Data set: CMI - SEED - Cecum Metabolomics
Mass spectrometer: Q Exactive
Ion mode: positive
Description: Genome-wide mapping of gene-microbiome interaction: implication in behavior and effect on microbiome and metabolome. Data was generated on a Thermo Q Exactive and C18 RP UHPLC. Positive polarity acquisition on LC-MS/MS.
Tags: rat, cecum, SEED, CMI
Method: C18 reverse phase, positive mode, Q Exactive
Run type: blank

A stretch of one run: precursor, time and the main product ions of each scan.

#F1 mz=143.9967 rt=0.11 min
78.9971 40
84.9596 999
97.0075 103
102.9480 46
102.9701 183
120.0234 346
120.9806 52
121.9659 57
122.0190 440

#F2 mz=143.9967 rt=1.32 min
78.9971 62
84.9597 999
97.0074 176
102.9702 162
120.0234 541
120.9807 43
121.9660 64
122.0190 523

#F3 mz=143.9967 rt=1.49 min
78.9971 46
84.9597 999
97.0075 167
102.0129 59
102.9701 150
120.0235 497
121.9660 75
122.0190 433

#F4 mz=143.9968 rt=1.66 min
84.9597 999
97.0074 137
102.0130 56
102.9701 154
120.0235 515
120.9805 53
121.9657 77
122.0191 504

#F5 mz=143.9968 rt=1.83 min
78.9972 51
84.9597 999
97.0075 204
102.0129 69
102.9701 179
120.0235 579
121.9660 92
122.0191 523

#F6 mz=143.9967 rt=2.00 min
78.9972 60
84.9598 999
97.0076 247
102.0130 65
102.9701 149
120.0236 717
120.9809 49
121.9660 120
122.0191 524

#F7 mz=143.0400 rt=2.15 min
78.9972 74
84.9597 455
97.0075 220
102.0129 98
102.9701 72
120.0235 999

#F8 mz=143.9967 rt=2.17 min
62.9295 43
78.9975 60
84.9597 999
97.0076 233
102.0133 68
102.9703 167
120.0235 773
121.9661 135
122.0191 590

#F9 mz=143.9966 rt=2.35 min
78.9972 64
84.9597 999
97.0075 246
102.0128 80
102.9703 126
120.0234 800
121.9660 222
122.0190 762

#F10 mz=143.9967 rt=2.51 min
60.9868 56
62.9295 59
78.9971 98
79.0179 61
84.9597 999
97.0075 301
102.0129 73
102.9701 158
120.0234 953
121.9661 297
122.0191 906

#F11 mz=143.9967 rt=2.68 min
62.9295 65
78.9971 115
84.9597 980
97.0074 305
102.0132 95
102.9701 132
120.0234 999
121.0271 65
121.9660 303
122.0191 904

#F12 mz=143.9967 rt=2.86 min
60.9580 65
62.9294 57
78.9971 68
84.9597 810
97.0075 299
102.0128 73
102.9702 135
120.0234 999
121.9659 285
122.0191 891

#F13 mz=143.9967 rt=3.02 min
60.9581 77
62.9294 66
78.9971 86
84.9597 798
97.0075 336
102.0131 60
102.9704 146
120.0234 999
121.9660 465
122.0190 999

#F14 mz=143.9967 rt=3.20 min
60.9580 70
62.9295 107
78.9973 113
79.0181 98
84.9597 838
97.0077 308
102.0129 104
102.9702 121
120.0234 999
121.9661 443
122.0191 962

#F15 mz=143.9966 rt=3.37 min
60.9579 51
62.9294 72
78.9971 70
79.0178 74
84.9596 817
97.0075 310
102.0131 86
102.9701 121
103.9553 68
120.0234 891
121.9659 422
122.0190 999

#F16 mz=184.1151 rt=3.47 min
57.0887 55
60.9580 344
75.0265 60
79.0210 72
81.0700 133
84.9595 999
95.0157 281
101.9842 91
102.9701 97
118.9670 149
134.9830 66
139.1011 56
143.9969 97
161.0988 236

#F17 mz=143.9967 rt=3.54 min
60.9580 122
62.9293 83
78.9971 72
79.0181 112
84.9597 609
97.0075 226
102.0129 84
102.9702 123
120.0234 730
121.9660 503
122.0190 999

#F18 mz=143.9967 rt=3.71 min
60.9581 93
62.9294 73
78.9972 90
79.0180 81
84.9597 592
88.0231 52
97.0075 257
102.0130 59
102.9705 96
103.9555 56
120.0235 661
121.9659 503
122.0190 999

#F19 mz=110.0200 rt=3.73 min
51.9353 44
55.9658 49
67.0545 60
77.9987 63
84.0154 55
87.0040 999
96.0092 93

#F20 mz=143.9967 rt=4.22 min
60.9579 89
62.9293 140
79.0179 198
84.9597 527
88.0231 86
97.0075 202
102.9702 94
120.0234 576
121.9659 633
122.0190 999

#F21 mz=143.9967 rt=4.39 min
60.9580 94
62.9293 123
70.0128 67
78.9973 54
79.0179 217
84.9597 509
88.0231 92
97.0073 208
102.9700 67
103.9554 97
120.0234 625
121.9660 848
122.0190 999

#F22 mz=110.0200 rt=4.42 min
69.0449 54
77.9988 182
86.0061 44
87.0040 999
96.0091 62

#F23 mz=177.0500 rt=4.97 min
117.9073 137
119.0493 260
134.0959 999
146.0590 124
156.0973 129

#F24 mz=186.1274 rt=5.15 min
66.9168 36
84.9597 44
88.0216 77
122.9639 69
147.1734 53
154.1963 47
186.1276 999

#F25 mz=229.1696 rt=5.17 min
123.0406 43
174.7953 44
229.1691 999

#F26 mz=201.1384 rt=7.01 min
186.1140 32
201.1382 999

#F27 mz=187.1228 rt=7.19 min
88.0214 220
94.0971 36
122.9646 84
123.8802 38
138.9825 37
145.9810 55
154.9539 39
187.1226 999

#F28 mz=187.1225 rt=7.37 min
82.9125 30
83.0859 41
88.0217 266
122.9647 147
145.9803 36
187.1224 999

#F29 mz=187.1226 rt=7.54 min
85.0719 27
88.0213 225
122.9649 143
187.1225 999

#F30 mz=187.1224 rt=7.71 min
79.9083 25
88.0215 156
90.9900 22
122.9644 136
160.9699 22
187.1225 999

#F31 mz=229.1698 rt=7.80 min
228.1745 254
228.2317 205
229.1454 140
229.1696 999

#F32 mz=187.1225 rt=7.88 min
88.0217 94
120.8437 25
122.9644 129
129.0747 23
154.9543 28
187.1225 999

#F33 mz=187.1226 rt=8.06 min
88.0216 149
112.8690 20
122.9647 151
187.1225 999

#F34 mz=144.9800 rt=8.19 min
62.9294 193
103.9554 128
121.9660 999
144.9819 47

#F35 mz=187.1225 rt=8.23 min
52.9077 19
69.8843 16
75.9410 20
88.0212 125
122.9642 135
187.1223 999

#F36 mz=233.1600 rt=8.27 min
51.9271 337
143.0212 421
156.8114 467
162.1289 592
171.9607 456
174.1281 877
176.1456 491
190.1595 999

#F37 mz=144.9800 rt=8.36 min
62.9294 203
103.9555 136
121.9660 999

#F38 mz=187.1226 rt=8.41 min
78.8764 14
88.0214 123
122.9643 112
145.9804 34
187.1225 999

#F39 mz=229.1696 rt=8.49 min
55.9198 18
229.1695 999

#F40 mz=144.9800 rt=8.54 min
62.9294 209
103.9554 147
121.9660 999
144.9817 43
